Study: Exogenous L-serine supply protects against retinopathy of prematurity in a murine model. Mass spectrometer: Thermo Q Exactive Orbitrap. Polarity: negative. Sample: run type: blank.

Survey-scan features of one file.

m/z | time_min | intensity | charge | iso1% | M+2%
154.9814 | 20.04 | 1.4e4 | - | - | -
218.9750 | 20.04 | 1.4e4 | - | - | -
84.4651 | 20.06 | 6.6e3 | - | - | -
172.9277 | 20.08 | 9.1e3 | - | - | -
192.9019 | 20.08 | 8.1e3 | - | - | -
74.9925 | 20.13 | 1.4e4 | - | - | -
78.3642 | 20.13 | 6.4e3 | - | - | -
136.9350 | 20.15 | 2.1e4 | - | - | -
176.9278 | 20.15 | 1.9e4 | - | - | -
268.9069 | 20.15 | 1.7e4 | - | - | -
149.0453 | 20.22 | 6.6e3 | - | - | -
188.0564 | 20.22 | 5.8e3 | - | - | -
134.8634 | 20.27 | 6.4e3 | - | - | -
150.9456 | 20.27 | 5.8e3 | - | - | -
84.4642 | 20.31 | 6.7e3 | - | - | -
179.9819 | 20.31 | 6.4e3 | - | - | -
88.4654 | 20.31 | 5.7e3 | - | - | -
136.9350 | 20.34 | 1.7e4 | - | - | -
97.0394 | 20.34 | 6.3e3 | - | - | -
148.9717 | 20.36 | 1.7e4 | - | - | -
147.0284 | 20.36 | 7.8e3 | - | - | -
94.9620 | 20.40 | 3.7e4 | - | - | -
119.0393 | 20.40 | 1.5e4 | - | - | -
76.9811 | 20.40 | 1.3e4 | - | - | -
256.9013 | 20.40 | 1.1e4 | - | - | -
232.8946 | 20.40 | 5.7e3 | - | - | -
234.9312 | 20.43 | 2.9e4 | - | - | -
121.0198 | 20.43 | 6.5e3 | - | - | -
356.8606 | 20.52 | 8.2e3 | - | - | -
132.8664 | 20.54 | 9.1e3 | - | - | -
131.0812 | 20.59 | 2.9e4 | - | - | -
190.0720 | 20.59 | 8.6e3 | - | - | -
175.0610 | 20.59 | 7.1e3 | - | - | -
95.9843 | 20.59 | 5.9e3 | - | - | -
118.9917 | 20.61 | 1.5e4 | - | - | -
216.9205 | 20.61 | 1.4e4 | - | - | -
84.4650 | 20.61 | 7.0e3 | - | - | -
76.9567 | 20.64 | 1.3e4 | - | - | -
136.9351 | 20.66 | 1.7e4 | - | - | -
149.0450 | 20.66 | 5.6e3 | - | - | -
74.9925 | 20.68 | 1.3e4 | - | - | -
176.9279 | 20.68 | 1.3e4 | - | - | -
90.0085 | 20.68 | 1.1e4 | - | - | -
119.0391 | 20.70 | 1.5e4 | - | - | -
76.9811 | 20.70 | 1.4e4 | - | - | -
398.8231 | 20.70 | 1.3e4 | - | - | -
216.9205 | 20.70 | 1.1e4 | - | - | -
221.8265 | 20.70 | 5.6e3 | - | - | -
78.3641 | 20.73 | 6.3e3 | - | - | -
88.0391 | 20.73 | 6.0e3 | - | - | -
156.9536 | 20.75 | 2.7e4 | - | - | -
288.8856 | 20.75 | 7.5e3 | - | - | -
196.9344 | 20.77 | 1.7e4 | - | - | -
173.9606 | 20.80 | 6.8e3 | - | - | -
172.9981 | 20.82 | 2.2e4 | - | - | -
159.0662 | 20.82 | 1.1e4 | - | - | -
149.0455 | 20.82 | 7.3e3 | - | - | -
180.9901 | 20.84 | 7.5e3 | - | - | -
198.0771 | 20.84 | 6.6e3 | - | - | -
84.4668 | 20.84 | 5.9e3 | - | - | -
162.0659 | 20.86 | 9.8e3 | - | - | -
147.0284 | 20.86 | 6.5e3 | - | - | -
76.9810 | 20.89 | 1.3e4 | - | - | -
178.9615 | 20.89 | 6.2e3 | - | - | -
256.9132 | 20.91 | 7.9e3 | - | - | -
394.8500 | 20.93 | 5.9e3 | - | - | -
172.9149 | 20.96 | 2.5e4 | - | - | -
216.9205 | 20.98 | 1.1e4 | - | - | -
368.8706 | 20.98 | 5.4e3 | - | - | -
74.9925 | 21.00 | 1.4e4 | - | - | -
140.9642 | 21.00 | 7.3e3 | - | - | -
121.0197 | 21.03 | 5.7e3 | - | - | -
118.9917 | 21.05 | 1.4e4 | - | - | -
180.9567 | 21.07 | 1.0e4 | - | - | -
222.9256 | 21.07 | 8.8e3 | - | - | -
145.0506 | 21.09 | 2.4e4 | - | - | -
131.0349 | 21.09 | 2.1e4 | - | - | -
90.0085 | 21.09 | 8.9e3 | - | - | -
246.9287 | 21.09 | 8.4e3 | - | - | -
146.0710 | 21.09 | 6.3e3 | - | - | -
175.0612 | 21.12 | 7.9e3 | - | - | -
274.9239 | 21.12 | 7.7e3 | - | - | -
224.9146 | 21.12 | 7.0e3 | - | - | -
187.0611 | 21.12 | 6.9e3 | - | - | -
160.0502 | 21.12 | 6.6e3 | - | - | -
400.8669 | 21.14 | 1.1e4 | - | - | -
262.9183 | 21.14 | 6.4e3 | - | - | -
294.9025 | 21.16 | 3.3e4 | - | - | -
262.9064 | 21.19 | 3.7e4 | - | - | -
94.9954 | 21.19 | 2.7e4 | - | - | -
172.9157 | 21.19 | 2.7e4 | - | - | -
268.9234 | 21.19 | 2.2e4 | - | - | -
118.9921 | 21.19 | 1.4e4 | - | - | -
76.9564 | 21.19 | 1.2e4 | - | - | -
154.9110 | 21.19 | 1.1e4 | - | - | -
362.8655 | 21.19 | 5.5e3 | - | - | -
300.9031 | 21.23 | 1.4e4 | - | - | -
76.9812 | 21.23 | 1.2e4 | - | - | -
154.9815 | 21.23 | 1.0e4 | - | - | -
334.8952 | 21.28 | 2.7e4 | - | - | -
272.9207 | 21.28 | 7.5e3 | - | - | -
328.8782 | 21.30 | 1.9e4 | - | - | -
121.0198 | 21.30 | 7.0e3 | - | - | -
172.9151 | 21.35 | 2.4e4 | - | - | -
76.9565 | 21.35 | 1.3e4 | - | - | -
322.8851 | 21.35 | 1.1e4 | - | - | -
228.9570 | 21.35 | 1.0e4 | - | - | -
216.9206 | 21.35 | 9.2e3 | - | - | -
88.4654 | 21.35 | 5.4e3 | - | - | -
147.0284 | 21.35 | 5.3e3 | - | - | -
296.8816 | 21.37 | 7.7e3 | - | - | -
278.8804 | 21.42 | 1.7e4 | - | - | -
131.0349 | 21.44 | 2.4e4 | - | - | -
344.8524 | 21.44 | 1.1e4 | - | - | -
175.0611 | 21.44 | 8.8e3 | - | - | -
338.8588 | 21.44 | 8.0e3 | - | - | -
232.8947 | 21.44 | 5.9e3 | - | - | -
190.0721 | 21.44 | 5.4e3 | - | - | -
316.8768 | 21.46 | 9.2e3 | - | - | -
192.9019 | 21.46 | 6.9e3 | - | - | -
238.8876 | 21.49 | 2.0e4 | - | - | -
119.0392 | 21.49 | 1.4e4 | - | - | -
238.8996 | 21.49 | 1.1e4 | - | - | -
120.0189 | 21.51 | 3.5e4 | - | - | -
210.9126 | 21.51 | 1.5e4 | - | - | -
172.9277 | 21.51 | 1.2e4 | - | - | -
360.8262 | 21.51 | 1.2e4 | - | - | -
250.9052 | 21.51 | 1.1e4 | - | - | -
254.8736 | 21.51 | 1.1e4 | - | - | -
332.8510 | 21.51 | 7.2e3 | - | - | -
149.0454 | 21.51 | 7.0e3 | - | - | -
294.8661 | 21.51 | 6.4e3 | - | - | -
304.8596 | 21.51 | 5.8e3 | - | - | -
204.9383 | 21.51 | 5.8e3 | - | - | -
320.8335 | 21.53 | 8.5e3 | - | - | -
254.8616 | 21.53 | 7.5e3 | - | - | -
88.4655 | 21.53 | 5.4e3 | - | - | -
172.9157 | 21.56 | 2.9e4 | - | - | -
118.9922 | 21.56 | 1.3e4 | - | - | -
76.9566 | 21.56 | 1.2e4 | - | - | -
238.8581 | 21.56 | 7.6e3 | - | - | -
342.8244 | 21.58 | 3.3e4 | - | - | -
276.8526 | 21.58 | 2.4e4 | - | - | -
236.8599 | 21.58 | 2.3e4 | - | - | -
222.8841 | 21.58 | 1.6e4 | - | - | -
198.9039 | 21.58 | 1.5e4 | - | - | -
464.7621 | 21.58 | 1.1e4 | - | - | -
398.7909 | 21.58 | 1.1e4 | - | - | -
358.7984 | 21.58 | 1.1e4 | - | - | -
320.8423 | 21.58 | 8.7e3 | - | - | -
376.8121 | 21.58 | 6.4e3 | - | - | -
360.8381 | 21.58 | 5.9e3 | - | - | -
376.8001 | 21.58 | 5.7e3 | - | - | -
382.8169 | 21.60 | 1.8e4 | - | - | -
304.8685 | 21.60 | 1.0e4 | - | - | -
262.8768 | 21.60 | 9.7e3 | - | - | -
344.8224 | 21.60 | 8.1e3 | - | - | -
426.7976 | 21.60 | 5.6e3 | - | - | -
384.8147 | 21.60 | 5.4e3 | - | - | -
448.7887 | 21.62 | 1.9e4 | - | - | -
488.7813 | 21.65 | 6.4e3 | - | - | -
154.9140 | 21.67 | 7.6e3 | - | - | -
97.9825 | 21.72 | 6.5e3 | - | - | -
94.9956 | 21.74 | 3.5e4 | - | - | -
118.9563 | 21.74 | 2.9e4 | - | - | -
200.9405 | 21.74 | 2.6e4 | - | - | -
472.8074 | 21.74 | 2.0e4 | - | - | -
363.8587 | 21.74 | 1.9e4 | - | - | -
644.7438 | 21.74 | 1.4e4 | 1 | 20 | -
371.8457 | 21.74 | 9.7e3 | - | - | -
554.7528 | 21.74 | 7.5e3 | - | - | -
391.8417 | 21.74 | 6.9e3 | - | - | -
138.9690 | 21.74 | 6.2e3 | - | - | -
84.4687 | 21.74 | 6.1e3 | - | - | -
652.7314 | 21.74 | 6.1e3 | - | - | -
456.8334 | 21.76 | 2.6e4 | - | - | -
156.9506 | 21.76 | 2.3e4 | - | - | -
440.8593 | 21.76 | 1.8e4 | - | - | -
628.7698 | 21.76 | 1.5e4 | - | - | -
383.8551 | 21.76 | 1.4e4 | - | - | -
284.8972 | 21.76 | 1.3e4 | - | - | -
856.6721 | 21.76 | 1.3e4 | - | - | -
506.8313 | 21.76 | 1.1e4 | - | - | -
180.9901 | 21.76 | 8.2e3 | - | - | -
734.7339 | 21.76 | 7.9e3 | - | - | -
611.7573 | 21.76 | 7.8e3 | - | - | -
312.8747 | 21.76 | 7.7e3 | - | - | -
664.7397 | 21.76 | 6.8e3 | - | - | -
697.7257 | 21.76 | 6.4e3 | - | - | -
115.0000 | 21.76 | 6.2e3 | - | - | -
312.9132 | 21.76 | 5.4e3 | - | - | -
408.8537 | 21.79 | 2.4e4 | - | - | -
217.8346 | 21.79 | 2.3e4 | - | - | -
347.8846 | 21.79 | 1.7e4 | - | - | -
288.8946 | 21.79 | 1.6e4 | - | - | -
562.7974 | 21.79 | 1.0e4 | - | - | -
840.6978 | 21.79 | 9.6e3 | - | - | -
636.7556 | 21.79 | 8.7e3 | 1 | 49 | -
750.7077 | 21.79 | 8.5e3 | - | - | -
202.9980 | 21.79 | 8.5e3 | - | - | -
180.9308 | 21.79 | 8.3e3 | - | - | -
477.8098 | 21.79 | 8.3e3 | - | - | -
227.0345 | 21.79 | 6.3e3 | - | - | -
461.8359 | 21.79 | 6.3e3 | - | - | -
433.8277 | 21.79 | 5.4e3 | - | - | -
206.9486 | 21.81 | 3.1e4 | - | - | -
80.0105 | 21.81 | 2.4e4 | - | - | -
96.9869 | 21.81 | 2.3e4 | - | - | -
522.8054 | 21.81 | 2.0e4 | - | - | -
272.9207 | 21.81 | 1.9e4 | - | - | -
375.8678 | 21.81 | 1.5e4 | - | - | -
367.8810 | 21.81 | 1.3e4 | - | - | -
184.9281 | 21.81 | 8.2e3 | - | - | -
689.7387 | 21.81 | 6.1e3 | - | - | -
425.8412 | 21.81 | 6.0e3 | - | - | -
101.0026 | 21.83 | 8.6e3 | - | - | -
612.7953 | 21.83 | 7.2e3 | - | - | -
962.6360 | 21.83 | 7.0e3 | - | - | -
469.8228 | 21.83 | 7.0e3 | - | - | -
583.7742 | 21.83 | 6.5e3 | - | - | -
84.4691 | 21.83 | 6.0e3 | - | - | -
355.8717 | 21.86 | 2.4e4 | - | - | -
578.7717 | 21.86 | 7.8e3 | - | - | -
485.7969 | 21.86 | 7.4e3 | - | - | -
656.7519 | 21.86 | 7.1e3 | - | - | -
458.8271 | 21.86 | 6.2e3 | - | - | -
591.7616 | 21.86 | 6.1e3 | - | - | -
202.9513 | 21.86 | 6.0e3 | - | - | -
94.9960 | 21.88 | 3.7e4 | - | - | -
206.8361 | 21.88 | 1.0e4 | - | - | -
101.0048 | 21.88 | 6.2e3 | - | - | -
450.8284 | 21.88 | 5.9e3 | - | - | -
291.8941 | 21.88 | 5.4e3 | - | - | -
424.8277 | 21.90 | 1.9e4 | - | - | -
538.7792 | 21.90 | 1.7e4 | - | - | -
187.8651 | 21.90 | 1.1e4 | - | - | -
660.7175 | 21.90 | 8.4e3 | - | - | -
516.7975 | 21.90 | 7.2e3 | - | - | -
413.8328 | 21.90 | 6.8e3 | - | - | -
500.8232 | 21.90 | 6.7e3 | - | - | -
672.7261 | 21.90 | 6.4e3 | - | - | -
101.9795 | 21.93 | 8.0e3 | - | - | -
872.6455 | 21.93 | 7.5e3 | - | - | -
417.8420 | 21.93 | 6.7e3 | - | - | -
100.9662 | 21.93 | 6.1e3 | - | - | -
372.8591 | 21.93 | 5.5e3 | - | - | -
205.8313 | 21.95 | 2.3e4 | - | - | -
118.9922 | 21.95 | 1.3e4 | - | - | -
328.8485 | 21.95 | 8.3e3 | - | - | -
185.8669 | 22.00 | 1.2e4 | - | - | -
466.8022 | 22.04 | 5.7e3 | - | - | -
360.8502 | 22.04 | 5.4e3 | - | - | -
342.8244 | 22.09 | 1.3e4 | - | - | -
119.0395 | 22.11 | 1.3e4 | - | - | -
172.9985 | 22.11 | 9.3e3 | - | - | -
410.8238 | 22.11 | 8.2e3 | - | - | -
101.0051 | 22.11 | 7.7e3 | - | - | -
121.0197 | 22.11 | 6.9e3 | - | - | -
76.9811 | 22.13 | 1.2e4 | - | - | -
382.8170 | 22.18 | 1.3e4 | - | - | -
84.4698 | 22.18 | 5.4e3 | - | - | -
146.9645 | 22.23 | 9.1e3 | - | - | -
172.9974 | 22.27 | 1.5e4 | - | - | -
78.3640 | 22.27 | 6.6e3 | - | - | -
185.0893 | 22.30 | 1.4e4 | - | - | -
245.0534 | 22.30 | 6.2e3 | - | - | -
344.8522 | 22.32 | 1.3e4 | - | - | -
360.8260 | 22.32 | 7.4e3 | - | - | -
254.8736 | 22.32 | 6.5e3 | - | - | -
172.9152 | 22.34 | 2.2e4 | - | - | -
295.7689 | 22.36 | 5.6e3 | - | - | -
237.0935 | 22.36 | 5.4e3 | - | - | -
194.9385 | 22.39 | 3.0e4 | - | - | -
230.0747 | 22.39 | 1.3e4 | - | - | -
216.9202 | 22.39 | 6.6e3 | - | - | -
178.9824 | 22.41 | 2.6e4 | - | - | -
95.9844 | 22.41 | 2.5e4 | - | - | -
185.0894 | 22.41 | 1.9e4 | - | - | -
172.9986 | 22.43 | 1.4e4 | - | - | -
119.0396 | 22.43 | 1.1e4 | - | - | -
159.0663 | 22.43 | 9.9e3 | - | - | -
76.9812 | 22.43 | 9.5e3 | - | - | -
202.0721 | 22.43 | 7.5e3 | - | - | -
154.9816 | 22.43 | 7.3e3 | - | - | -
107.0237 | 22.43 | 6.7e3 | - | - | -
175.0612 | 22.43 | 6.5e3 | - | - | -
160.0503 | 22.43 | 6.3e3 | - | - | -
216.0878 | 22.43 | 6.1e3 | - | - | -
108.0190 | 22.43 | 5.9e3 | - | - | -
190.0720 | 22.43 | 5.7e3 | - | - | -
189.0768 | 22.43 | 5.6e3 | - | - | -
177.0769 | 22.43 | 5.3e3 | - | - | -
172.9155 | 22.46 | 2.7e4 | - | - | -
229.0794 | 22.46 | 1.5e4 | - | - | -
193.1036 | 22.46 | 6.5e3 | - | - | -
152.1077 | 22.46 | 5.4e3 | - | - | -
76.9564 | 22.48 | 1.3e4 | - | - | -
121.0198 | 22.48 | 6.8e3 | - | - | -
156.9426 | 22.53 | 3.6e4 | - | - | -
84.4694 | 22.53 | 5.4e3 | - | - | -
319.0624 | 22.55 | 7.6e3 | - | - | -
178.9823 | 22.57 | 2.8e4 | - | - | -
203.8331 | 22.60 | 2.6e4 | - | - | -
119.0388 | 22.60 | 1.5e4 | - | - | -
238.8995 | 22.60 | 9.6e3 | - | - | -
121.0196 | 22.60 | 6.4e3 | - | - | -
205.0933 | 22.62 | 1.3e4 | - | - | -
182.1079 | 22.62 | 7.8e3 | - | - | -
216.9204 | 22.62 | 5.7e3 | - | - | -
78.3647 | 22.62 | 5.5e3 | - | - | -
195.0850 | 22.64 | 1.3e4 | - | - | -
120.0189 | 22.67 | 3.5e4 | - | - | -
138.0921 | 22.67 | 3.0e4 | - | - | -
178.0584 | 22.67 | 9.0e3 | - | - | -
187.0697 | 22.67 | 7.6e3 | - | - | -
76.9808 | 22.69 | 1.4e4 | - | - | -
84.4703 | 22.71 | 6.2e3 | - | - | -
172.9152 | 22.76 | 3.3e4 | - | - | -
336.8676 | 22.76 | 5.7e3 | - | - | -
221.8307 | 22.76 | 5.6e3 | - | - | -
278.8803 | 22.78 | 1.6e4 | - | - | -
119.0396 | 22.78 | 1.3e4 | - | - | -
216.9201 | 22.78 | 6.8e3 | - | - | -
192.9019 | 22.80 | 6.9e3 | - | - | -
173.9606 | 22.80 | 6.3e3 | - | - | -
175.0607 | 22.80 | 6.0e3 | - | - | -
88.4658 | 22.80 | 5.7e3 | - | - | -
94.9954 | 22.87 | 3.2e4 | - | - | -
316.8769 | 22.87 | 1.2e4 | - | - | -
121.0197 | 22.87 | 6.2e3 | - | - | -
118.9169 | 22.89 | 7.6e3 | - | - | -
90.0085 | 22.89 | 6.0e3 | - | - | -
221.8289 | 22.94 | 5.6e3 | - | - | -
273.8820 | 22.96 | 5.5e3 | - | - | -
68.0129 | 22.96 | 5.3e3 | - | - | -
238.8876 | 23.01 | 2.0e4 | - | - | -
78.3633 | 23.01 | 5.9e3 | - | - | -
76.9567 | 23.03 | 1.4e4 | - | - | -
250.9052 | 23.03 | 1.1e4 | - | - | -
78.3639 | 23.05 | 6.7e3 | - | - | -
118.9926 | 23.08 | 1.4e4 | - | - | -
154.9119 | 23.08 | 1.2e4 | - | - | -
338.8588 | 23.08 | 8.3e3 | - | - | -
304.8596 | 23.08 | 7.7e3 | - | - | -
136.9351 | 23.10 | 1.8e4 | - | - | -
114.9004 | 23.12 | 8.4e3 | - | - | -
232.8947 | 23.12 | 5.7e3 | - | - | -
200.9435 | 23.15 | 5.6e3 | - | - | -
221.8308 | 23.17 | 5.9e3 | - | - | -
172.9971 | 23.19 | 2.5e4 | - | - | -
154.9805 | 23.19 | 1.3e4 | - | - | -
172.9277 | 23.19 | 1.3e4 | - | - | -
130.0396 | 23.22 | 8.8e3 | - | - | -
84.4697 | 23.22 | 6.3e3 | - | - | -
145.0506 | 23.28 | 1.5e4 | - | - | -
107.0430 | 23.28 | 1.2e4 | - | - | -
78.3642 | 23.28 | 6.0e3 | - | - | -
149.0452 | 23.28 | 6.0e3 | - | - | -
175.0609 | 23.28 | 5.8e3 | - | - | -
183.9986 | 23.31 | 7.8e3 | - | - | -
90.0085 | 23.31 | 5.7e3 | - | - | -
147.0105 | 23.31 | 5.6e3 | - | - | -
154.9108 | 23.33 | 1.4e4 | - | - | -
159.1124 | 23.33 | 8.5e3 | - | - | -
84.4709 | 23.33 | 7.1e3 | - | - | -
102.0547 | 23.33 | 6.1e3 | - | - | -
172.9152 | 23.35 | 3.6e4 | - | - | -
118.9918 | 23.35 | 1.5e4 | - | - | -
76.9564 | 23.35 | 1.4e4 | - | - | -
88.4657 | 23.40 | 5.6e3 | - | - | -
180.9901 | 23.42 | 6.5e3 | - | - | -
108.0190 | 23.45 | 7.4e3 | - | - | -
391.9072 | 23.47 | 6.0e3 | - | - | -
176.9278 | 23.49 | 1.6e4 | - | - | -
272.8754 | 23.49 | 5.6e3 | - | - | -
196.9343 | 23.54 | 1.4e4 | - | - | -
236.9517 | 23.54 | 6.5e3 | - | - | -
316.8682 | 23.56 | 5.7e3 | - | - | -
214.9128 | 23.61 | 9.5e3 | - | - | -
147.0285 | 23.61 | 6.7e3 | - | - | -
322.8849 | 23.61 | 5.8e3 | - | - | -
180.9566 | 23.63 | 8.1e3 | - | - | -
121.0197 | 23.63 | 7.0e3 | - | - | -
120.0189 | 23.65 | 3.7e4 | - | - | -
172.9980 | 23.65 | 2.8e4 | - | - | -
136.9351 | 23.65 | 2.0e4 | - | - | -
218.9750 | 23.68 | 1.1e4 | - | - | -
246.9287 | 23.70 | 5.3e3 | - | - | -
216.9205 | 23.72 | 9.7e3 | - | - | -
84.4728 | 23.72 | 7.0e3 | - | - | -
140.9642 | 23.72 | 5.8e3 | - | - | -
202.0722 | 23.74 | 5.6e3 | - | - | -
277.9994 | 23.77 | 6.6e3 | - | - | -
74.9925 | 23.79 | 1.4e4 | - | - | -
84.4720 | 23.84 | 6.6e3 | - | - | -
274.9239 | 23.84 | 5.5e3 | - | - | -
78.3645 | 23.86 | 7.0e3 | - | - | -
147.0284 | 23.91 | 6.0e3 | - | - | -
94.9954 | 23.93 | 3.3e4 | - | - | -
328.8783 | 23.93 | 1.1e4 | - | - | -
